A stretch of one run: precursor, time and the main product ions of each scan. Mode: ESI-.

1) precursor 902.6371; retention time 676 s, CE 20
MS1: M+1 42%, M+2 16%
95.9515/1%
100.9332/2%
104.0324/1%
130.9418/6%
131.0332/1%
131.9417/1%
132.1214/1%
185.7853/1%
296.8983/2%
337.2086/1%
344.8257/1%
383.1861/1%
389.2437/1%
442.4780/1%
457.3816/1%
461.2478/1%
469.1314/1%
499.2162/1%
501.3167/1%
529.8405/1%
533.3765/1%
572.4537/1%
647.4706/1%
702.5322/1%
726.5428/1%
759.0729/1%
780.9717/1%
902.6383/100%

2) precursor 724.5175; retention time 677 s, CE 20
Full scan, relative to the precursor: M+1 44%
100.9331/21%
101.9323/3%
158.9750/100%
159.1012/2%
159.9771/5%
632.6169/2%

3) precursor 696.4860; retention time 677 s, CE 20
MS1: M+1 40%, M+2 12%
89.0249/4%
100.9333/37%
130.9433/100%
131.0101/3%
131.0344/18%
131.9418/3%

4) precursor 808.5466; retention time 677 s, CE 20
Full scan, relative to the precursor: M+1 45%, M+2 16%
74.1021/3%
243.1195/4%
269.9697/3%
281.2481/25%
361.0674/3%
462.2999/3%
580.2147/3%
677.7115/2%
726.5423/100%
727.5433/16%
750.5531/3%
756.5850/4%
770.6117/5%
808.5452/59%

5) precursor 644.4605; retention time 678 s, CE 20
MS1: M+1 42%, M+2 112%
78.9185/100%
122.9706/2%
255.9916/2%
282.9716/4%
464.8816/4%
484.9943/2%
507.6846/3%
606.4914/3%
624.5029/15%
626.4928/4%
626.5972/3%

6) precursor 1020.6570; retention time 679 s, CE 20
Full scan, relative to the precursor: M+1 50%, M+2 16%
98.9544/36%
141.0172/62%
213.1083/10%
223.0206/97%
265.7910/11%
269.2749/13%
290.3250/9%
293.1745/24%
300.3093/12%
366.6685/9%
391.1727/11%
454.4349/10%
511.0647/11%
687.1707/10%
753.9586/25%
796.4700/10%
796.6290/100%
797.6374/36%
818.6149/34%
852.5371/9%
879.8033/12%
896.4601/16%
900.6075/32%
901.7278/10%
916.5222/13%
939.3016/12%
960.6362/18%
961.6389/27%

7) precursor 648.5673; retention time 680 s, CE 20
64.0049/6%
80.9170/6%
82.9555/4%
83.0250/100%
84.0114/48%
98.9704/3%
141.0167/3%
179.9586/2%
228.0130/2%
360.9683/2%
376.7915/2%
401.2461/5%
483.2561/3%
628.4985/4%

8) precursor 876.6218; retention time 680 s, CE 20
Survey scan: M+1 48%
59.0131/4%
116.9716/4%
141.0178/4%
311.1678/100%
311.2528/5%
311.2912/6%
386.3285/4%
391.3032/3%
463.2267/2%
559.2081/5%
581.8004/2%
699.5070/2%
715.0488/2%
725.0542/4%
794.5600/6%
825.6019/2%
871.3918/2%
876.6221/99%

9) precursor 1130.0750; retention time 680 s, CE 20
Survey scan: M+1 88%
112.9875/2%
113.0303/3%
483.0063/3%
564.5345/100%
564.7805/2%
565.5390/8%
565.6976/2%
591.5590/2%
823.6169/2%

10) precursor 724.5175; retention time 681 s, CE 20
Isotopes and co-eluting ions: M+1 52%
100.9328/30%
147.0058/2%
158.9749/100%
159.9746/6%

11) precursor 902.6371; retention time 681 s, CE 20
59.0141/5%
141.0161/100%
143.9917/6%
746.5679/2%
902.6350/11%

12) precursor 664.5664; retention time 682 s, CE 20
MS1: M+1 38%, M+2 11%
60.0183/3%
65.0011/3%
98.0275/13%
99.0232/100%
203.2080/2%
325.1810/3%
337.2343/2%
370.1768/2%
393.1681/2%
401.0175/3%
409.2672/3%
605.5543/3%
607.4947/4%
624.5023/8%

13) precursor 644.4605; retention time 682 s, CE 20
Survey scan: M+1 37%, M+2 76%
78.9179/100%
96.0557/4%
108.9920/8%
111.1063/4%
206.8254/3%
275.7803/3%
351.7578/8%
397.4623/3%
486.9706/9%
501.2786/2%
521.9149/6%
528.5244/6%
545.1670/9%
550.3568/8%
556.3885/4%
562.2728/4%
567.7914/5%
574.2604/15%
580.2640/11%
584.5980/7%
585.7161/6%
592.5480/3%
595.5736/3%
604.5436/9%
606.4884/5%
624.4999/19%
627.4933/6%
628.7387/5%

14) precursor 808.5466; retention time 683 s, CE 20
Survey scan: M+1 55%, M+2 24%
120.0634/5%
151.9296/6%
196.9462/7%
211.0952/12%
242.1761/5%
243.1826/10%
281.2477/14%
366.0094/5%
482.4795/4%
505.8298/3%
532.8914/9%
548.5635/4%
576.7769/8%
579.0743/8%
646.4409/6%
674.5759/4%
722.9411/3%
726.4761/4%
726.5428/100%
727.5510/21%
728.6706/3%
739.3751/10%
808.5407/42%

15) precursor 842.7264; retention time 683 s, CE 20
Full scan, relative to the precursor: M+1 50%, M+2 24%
92.9260/3%
199.2208/2%
276.1738/3%
277.1839/100%
284.2701/2%
295.2287/2%
301.7593/2%
636.7018/3%
700.3231/2%
748.4454/3%
763.3217/3%
769.6213/21%
785.4942/2%

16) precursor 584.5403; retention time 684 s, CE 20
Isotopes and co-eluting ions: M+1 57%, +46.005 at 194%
42.0039/6%
42.9415/3%
140.0703/4%
142.0099/3%
145.0490/7%
190.0115/6%
197.1902/3%
205.8923/13%
228.0956/4%
240.9968/2%
255.2358/5%
308.2926/4%
317.1351/6%
339.3961/3%
389.7719/3%
439.4134/4%
447.7200/2%
456.1235/4%
474.0593/6%
506.5072/2%
517.5499/6%
521.6114/8%
524.4824/4%
525.3638/4%
540.2762/5%
564.5351/100%
565.5397/21%
566.7231/3%

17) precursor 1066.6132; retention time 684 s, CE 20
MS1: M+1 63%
59.0131/3%
141.0156/52%
143.9921/4%
223.0199/35%
305.0219/100%
305.2491/3%
306.0270/3%
387.1799/2%
540.1966/3%
574.6844/3%
902.6111/5%
954.6537/4%
984.6140/3%
1066.6105/2%

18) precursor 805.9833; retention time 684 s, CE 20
48.9252/3%
59.0131/3%
67.0256/3%
89.0250/3%
200.9409/6%
216.1998/8%
250.0387/3%
283.2580/4%
328.8889/4%
363.1902/4%
423.4139/4%
424.3211/3%
501.6652/5%
534.5016/4%
547.5783/4%
583.8004/6%
672.4942/6%
680.5825/5%
731.5782/8%
732.5785/7%
737.4963/5%
746.5646/5%
751.6435/5%
765.5885/6%
773.5512/10%
774.1488/6%
785.9619/3%
805.9836/100%

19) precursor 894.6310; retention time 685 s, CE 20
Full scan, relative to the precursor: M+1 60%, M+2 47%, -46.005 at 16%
69.8804/1%
81.0918/1%
85.0025/3%
95.9776/1%
132.9370/2%
245.7491/1%
248.1956/2%
266.0800/1%
278.0530/1%
306.9457/1%
358.0891/1%
385.3731/1%
403.3118/1%
428.3751/1%
440.9868/2%
534.9359/1%
600.5008/1%
657.9468/1%
734.1838/1%
830.9337/1%
887.6752/1%
888.4312/1%
888.5450/1%
888.6891/1%
891.3193/1%
892.2261/1%
894.6326/100%

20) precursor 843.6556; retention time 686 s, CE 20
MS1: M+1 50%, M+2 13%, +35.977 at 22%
84.0112/4%
85.0083/8%
255.1047/3%
277.1805/24%
278.1874/9%
279.1782/4%
279.2363/3%
304.7336/4%
350.6642/3%
357.8719/3%
366.8275/4%
373.3884/4%
464.1415/3%
500.0474/3%
521.6423/2%
591.3644/4%
649.7722/2%
674.8024/3%
739.0167/4%
769.6199/100%
770.0657/2%
770.1430/3%
770.6232/23%
782.5752/3%
794.1105/6%
823.6370/6%
825.6228/4%
843.6589/9%

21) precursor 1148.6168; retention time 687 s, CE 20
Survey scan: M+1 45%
58.9944/5%
61.9888/6%
100.8634/7%
141.0184/13%
223.0178/18%
237.0522/6%
257.7517/5%
305.0232/25%
330.2322/4%
367.3144/4%
383.9214/6%
387.0258/100%
388.0177/6%
415.3708/8%
435.6504/8%
619.2554/5%
697.0967/7%
705.6946/6%
723.5954/4%
759.4662/7%
778.2164/10%
832.7474/5%
841.5762/9%
914.8205/8%
985.4153/5%
1093.4469/4%
1112.7325/6%
1148.6038/6%

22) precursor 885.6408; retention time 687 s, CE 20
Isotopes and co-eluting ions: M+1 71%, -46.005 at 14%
43.0488/6%
61.9886/100%
122.9684/7%
143.9935/5%
278.0587/4%
282.2523/4%
283.0940/4%
319.2302/2%
347.3932/2%
391.2829/2%
468.9208/3%
473.2642/3%
555.4299/3%
585.7120/4%
728.5112/2%
811.6367/2%
823.6570/2%
825.6531/5%
850.5509/2%
865.6220/2%
885.6443/24%

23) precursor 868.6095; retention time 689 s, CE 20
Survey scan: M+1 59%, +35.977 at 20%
59.0133/2%
68.9959/6%
80.9169/2%
112.9857/100%
113.9855/3%
367.1966/2%
693.9712/2%
868.6063/4%

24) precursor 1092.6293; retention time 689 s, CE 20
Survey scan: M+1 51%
59.0132/3%
141.0163/35%
223.0188/22%
305.0231/100%
306.0212/3%
1092.6422/2%

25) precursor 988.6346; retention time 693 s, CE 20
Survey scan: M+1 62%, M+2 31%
118.9689/15%
134.1261/3%
141.0179/7%
200.9754/6%
202.2036/6%
232.9662/3%
277.1732/4%
300.8319/6%
390.9119/8%
441.1284/6%
700.5627/7%
762.7748/7%
766.6946/3%
774.5953/5%
774.6359/3%
812.5583/5%
823.6772/3%
906.5867/8%
906.6365/45%
906.8380/4%
906.9636/4%
907.6472/4%
928.6166/100%
928.9163/3%
929.5768/3%
929.6140/15%
929.7834/3%
988.6365/25%

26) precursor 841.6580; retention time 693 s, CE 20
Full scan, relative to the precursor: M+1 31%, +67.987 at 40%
71.0136/3%
89.0225/5%
152.9960/4%
161.0451/2%
284.2643/3%
298.2474/3%
473.3029/5%
726.6181/4%
755.5578/17%
780.6384/2%
781.6401/100%
782.6408/10%
797.1955/3%

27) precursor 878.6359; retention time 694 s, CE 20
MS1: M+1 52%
47.0165/3%
59.0157/2%
101.0241/4%
119.9492/2%
176.9375/1%
186.0554/2%
187.9856/2%
241.9291/3%
273.9023/1%
311.1659/1%
313.8883/1%
374.8988/2%
383.3768/2%
393.7542/3%
413.2891/2%
575.8176/1%
645.2001/3%
714.5418/5%
715.5229/2%
767.8108/2%
772.5956/2%
795.5697/3%
796.5674/2%
818.6000/3%
819.6228/1%
848.1902/4%
858.5758/5%
878.6389/100%

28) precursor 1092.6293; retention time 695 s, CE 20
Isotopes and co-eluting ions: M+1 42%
122.9670/3%
141.0168/34%
223.0188/10%
304.9459/2%
305.0220/100%
319.2317/2%
433.8801/2%
563.6367/3%
566.8636/3%
582.2730/2%
596.5812/3%
859.5358/2%
928.6178/3%
1011.2498/2%
1092.6423/2%

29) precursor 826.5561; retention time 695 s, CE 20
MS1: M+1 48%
281.2480/14%
283.2632/2%
309.2784/3%
744.4972/4%
744.5535/100%
745.5571/13%
826.5580/51%

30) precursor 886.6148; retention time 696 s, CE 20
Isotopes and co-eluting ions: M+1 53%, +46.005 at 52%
68.9963/7%
85.0077/11%
110.9745/3%
112.9857/100%
240.1593/2%
364.1304/2%
772.5910/2%
804.5134/3%
826.5123/2%
826.6604/2%
886.6257/13%

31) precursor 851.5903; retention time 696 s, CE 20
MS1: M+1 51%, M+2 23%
110.9847/2%
211.2063/1%
246.0162/1%
270.1082/1%
283.2224/2%
284.2643/1%
320.6858/1%
328.1687/1%
378.1683/1%
533.8961/1%
542.2987/1%
561.0052/1%
567.5489/2%
573.6519/1%
574.7667/2%
576.9395/1%
622.7499/1%
658.0450/1%
716.2114/1%
744.5541/1%
769.6353/1%
770.5687/6%
791.5792/1%
792.3561/1%
811.6342/1%
831.6451/1%
832.5472/1%
851.5910/100%

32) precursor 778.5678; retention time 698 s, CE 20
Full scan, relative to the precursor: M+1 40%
61.9888/100%
256.2351/5%
331.2499/3%
477.3338/3%
478.3441/2%
538.6943/3%
611.8195/2%
617.3848/2%
718.5832/4%
750.6741/3%
758.8535/2%
778.5631/10%

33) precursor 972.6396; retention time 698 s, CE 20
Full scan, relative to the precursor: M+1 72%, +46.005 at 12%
84.0824/2%
100.9336/4%
122.9706/6%
130.9458/2%
148.9930/6%
158.9751/24%
159.9791/2%
160.9732/2%
172.9896/3%
186.8480/3%
190.9602/3%
204.9708/4%
255.2357/4%
260.7449/2%
473.4237/3%
477.8959/2%
607.1928/4%
675.4786/5%
890.5874/2%
890.6400/100%
891.6452/8%
912.6149/8%
913.6217/3%
972.6469/13%

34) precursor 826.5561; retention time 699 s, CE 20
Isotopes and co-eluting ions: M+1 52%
84.0091/6%
85.0058/4%
102.9722/6%
109.0628/7%
190.9072/10%
239.2496/4%
281.2479/18%
283.2642/8%
309.3604/3%
325.9898/4%
448.8384/5%
476.3320/4%
496.9906/6%
544.3724/3%
563.0746/8%
583.8680/4%
609.5697/4%
663.4043/5%
664.6223/4%
666.8367/6%
675.8911/4%
679.3907/7%
744.5515/100%
744.8063/3%
745.5574/17%
766.6077/5%
811.1392/4%
826.5610/70%

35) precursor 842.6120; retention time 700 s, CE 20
61.9886/22%
78.9564/10%
91.0293/17%
94.9941/9%
95.9362/8%
157.9024/11%
158.9740/12%
231.1393/10%
252.2066/8%
254.9694/16%
281.2433/11%
309.2453/14%
335.0640/7%
337.3105/20%
374.1053/14%
411.3932/9%
417.2373/18%
431.9860/15%
473.3011/53%
477.9242/7%
491.3137/19%
509.0238/10%
612.3528/20%
755.5591/100%
775.3111/14%
782.6454/28%
806.6564/7%
821.4946/9%

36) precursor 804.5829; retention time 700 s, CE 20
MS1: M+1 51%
59.0133/2%
61.9886/100%
283.2640/4%
284.2637/3%

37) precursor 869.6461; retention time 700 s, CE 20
61.9884/70%
84.0113/3%
112.9828/4%
113.0231/4%
128.0315/2%
421.8908/3%
438.9284/3%
795.6434/2%
807.6454/3%
809.6551/2%
810.6442/100%
818.6284/3%
850.6523/2%
869.6454/13%

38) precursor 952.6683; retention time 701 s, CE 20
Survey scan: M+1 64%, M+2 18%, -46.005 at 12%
64.0049/4%
99.0223/5%
141.0168/50%
224.0205/3%
239.2016/3%
342.3137/3%
377.3604/2%
492.2684/2%
541.6115/2%
560.2888/3%
626.9712/3%
637.5750/3%
666.2892/2%
678.4716/2%
791.3681/3%
810.5579/3%
810.6436/26%
811.6512/8%
826.5018/6%
832.6255/100%
833.6303/27%
852.5992/2%
871.2689/2%
892.5887/7%
892.6461/28%
892.9214/2%
917.3956/3%
942.0192/3%

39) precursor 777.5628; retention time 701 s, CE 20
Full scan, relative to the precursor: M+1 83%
59.0142/46%
61.9889/51%
142.0225/11%
200.9510/9%
209.8602/14%
249.2908/8%
255.2305/18%
256.2315/21%
275.9134/6%
278.0532/9%
336.6541/9%
359.2975/9%
408.6843/5%
435.2859/13%
483.7020/7%
490.0508/8%
490.1968/6%
516.0496/8%
521.7487/6%
551.7434/6%
613.2394/7%
631.6530/5%
716.6023/10%
717.5907/45%
718.3617/5%
718.5849/5%
719.9177/9%
777.5649/100%

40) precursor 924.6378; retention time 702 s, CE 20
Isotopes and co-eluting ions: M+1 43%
68.9935/12%
99.0207/7%
112.9852/100%
126.0654/4%
127.0520/7%
141.0143/9%
183.0014/6%
194.8987/5%
293.0315/4%
390.7539/8%
455.5335/5%
469.1724/4%
508.9851/7%
535.1873/4%
568.2643/5%
595.9963/5%
699.3860/4%
764.8199/7%
770.5776/5%
782.6437/5%
810.0494/8%
810.6458/5%
838.5605/6%
842.9672/8%
864.6536/6%
878.3821/5%
888.5662/4%
924.6347/17%

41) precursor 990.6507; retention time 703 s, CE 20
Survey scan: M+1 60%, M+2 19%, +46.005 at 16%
61.9861/12%
96.9584/12%
119.9460/9%
130.9975/6%
148.9123/12%
179.0977/12%
232.9709/6%
233.1006/14%
277.1846/6%
387.7441/8%
445.5245/7%
593.6318/10%
737.6287/8%
805.8013/10%
806.6229/8%
826.5580/16%
826.6423/9%
826.9720/6%
847.6351/7%
873.6595/12%
908.5868/10%
908.6448/60%
909.6530/15%
925.1274/14%
930.6321/100%
931.6392/15%
942.7026/7%
990.6591/11%

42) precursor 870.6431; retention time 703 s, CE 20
68.9954/9%
112.9854/100%
291.2020/3%
630.5794/3%
810.6453/55%
811.6465/11%

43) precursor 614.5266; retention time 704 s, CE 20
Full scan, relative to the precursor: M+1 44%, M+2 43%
59.0131/49%
61.9889/100%
111.1504/36%
131.8938/31%
200.7882/24%
212.0961/15%
218.1612/74%
283.0469/31%
285.9774/64%
286.9502/53%
288.1281/60%
301.9317/35%
305.1948/33%
329.1684/49%
348.8836/35%
387.9115/32%
426.0048/30%
454.8733/27%
478.3288/49%
481.2592/56%
482.5231/13%
486.3496/37%
544.9480/29%
554.5106/72%
555.5119/22%
579.6766/67%
587.2394/34%
594.3525/66%

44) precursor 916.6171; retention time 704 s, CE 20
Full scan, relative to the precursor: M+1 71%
72.9909/6%
100.9336/31%
117.0179/6%
119.9250/2%
131.9441/3%
132.9390/3%
140.9619/4%
141.0150/20%
156.9781/7%
157.0520/3%
158.9747/100%
159.0656/4%
159.9733/9%
165.1091/3%
179.1901/2%
272.0020/2%
305.2162/4%
306.2216/4%
311.2160/2%
457.0392/3%
515.1652/3%
519.6312/3%
545.4592/2%
586.1942/3%
625.2844/3%
642.5110/4%
698.9280/5%
834.6138/2%

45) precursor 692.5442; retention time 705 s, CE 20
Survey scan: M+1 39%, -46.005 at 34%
59.0144/4%
59.9403/4%
68.9943/8%
112.0975/4%
112.9854/100%
150.9161/3%
171.0603/2%
172.1439/4%
178.9766/4%
272.2313/4%
283.2650/13%
284.2664/15%
335.2223/4%
336.6530/2%
348.8900/3%
365.2665/6%
407.2795/2%
408.2770/5%
409.2813/3%
446.9791/3%
466.4658/2%
469.9787/2%
512.2825/3%
528.0219/3%
545.0291/3%
561.6147/6%
583.4815/2%
633.4619/5%

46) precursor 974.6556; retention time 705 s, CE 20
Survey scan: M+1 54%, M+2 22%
122.9593/3%
141.0146/3%
175.9072/3%
217.0661/4%
291.1960/2%
296.2285/2%
315.3741/3%
346.9520/3%
452.7602/4%
464.9281/6%
479.2182/3%
586.2211/4%
588.3009/4%
611.5187/4%
649.3201/2%
810.5752/3%
810.6458/14%
832.6292/7%
835.7385/7%
886.4744/2%
892.5268/3%
892.6544/100%
893.2953/2%
893.6548/17%
914.6362/14%
915.6401/2%
916.4666/4%
974.6579/15%

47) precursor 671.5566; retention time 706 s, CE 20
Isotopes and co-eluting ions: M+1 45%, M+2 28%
59.0134/6%
61.9889/100%
78.0726/7%
89.8775/3%
142.0514/4%
168.0107/6%
168.8541/6%
183.8970/5%
242.9627/10%
255.1251/14%
290.8523/4%
359.1880/3%
395.3419/3%
407.2362/4%
417.2641/5%
430.4417/8%
470.0278/7%
489.9428/4%
525.3463/4%
578.7317/4%
584.3631/3%
593.5717/12%
610.5751/7%
611.3638/16%
611.5813/17%
612.3267/6%
635.5765/8%
671.5566/15%

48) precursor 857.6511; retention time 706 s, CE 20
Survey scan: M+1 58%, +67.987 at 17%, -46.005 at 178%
59.0130/2%
61.9886/100%
99.0230/4%
255.2358/2%
256.2361/2%
384.9913/2%
591.3647/2%
691.9197/2%
738.7708/2%
783.6372/27%
784.6345/2%
797.6591/9%
798.6436/4%
857.6478/9%

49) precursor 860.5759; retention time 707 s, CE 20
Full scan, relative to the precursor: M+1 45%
48.0057/2%
61.9895/10%
188.8483/3%
255.2256/4%
331.2631/23%
334.0764/3%
347.0176/5%
350.2417/2%
370.3578/2%
440.3773/2%
454.3930/6%
464.3123/3%
715.3517/2%
778.5756/100%
778.6346/3%
779.2465/2%
779.5791/31%
786.5991/58%
787.5989/2%
800.6589/35%
801.1448/2%
821.6549/3%
860.5782/77%

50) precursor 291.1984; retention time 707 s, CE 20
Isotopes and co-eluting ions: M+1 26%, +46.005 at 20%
61.9888/12%
79.9567/37%
121.0288/2%
158.9391/4%
174.0666/4%
201.7852/2%
209.0782/1%
233.7832/3%
236.0147/1%
258.7998/4%
288.9708/3%
291.1984/100%

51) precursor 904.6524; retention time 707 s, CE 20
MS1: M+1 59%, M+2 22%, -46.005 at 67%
59.0155/6%
99.9269/2%
112.9860/2%
116.9729/1%
126.8899/1%
257.2831/1%
261.0199/2%
274.0176/2%
297.0545/1%
340.4136/1%
359.7087/1%
374.2870/2%
388.8294/2%
394.7837/1%
402.7140/2%
423.4635/3%
492.8009/2%
496.4759/1%
512.5346/2%
612.4734/1%
639.9118/1%
682.7331/2%
705.1415/1%
822.4913/1%
844.8151/3%
871.7414/2%
902.1669/2%
904.6528/100%

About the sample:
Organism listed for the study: Mesocricetus auratus
MS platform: Agilent 6545 QTOF
Preparation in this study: Right brain hemisphere snap-frozen, lipids extracted at CEMBIO; reversed-phase UHPLC (Poroshell 120 EC-C18) with Agilent 6545 QTOF-MS, positive and negative ESI, iterative MS/MS.
Run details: material: Brain; chromatography: Reversed phase; Agilent InfinityLab Poroshell 120 EC-C18 (100 x 3mm,2.7um)
Data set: Advanced Lipidomics Using UHPLC-ESI-QTOF-MS/MS Reveals Novel Lipids in Hibernating Syrian Hamsters
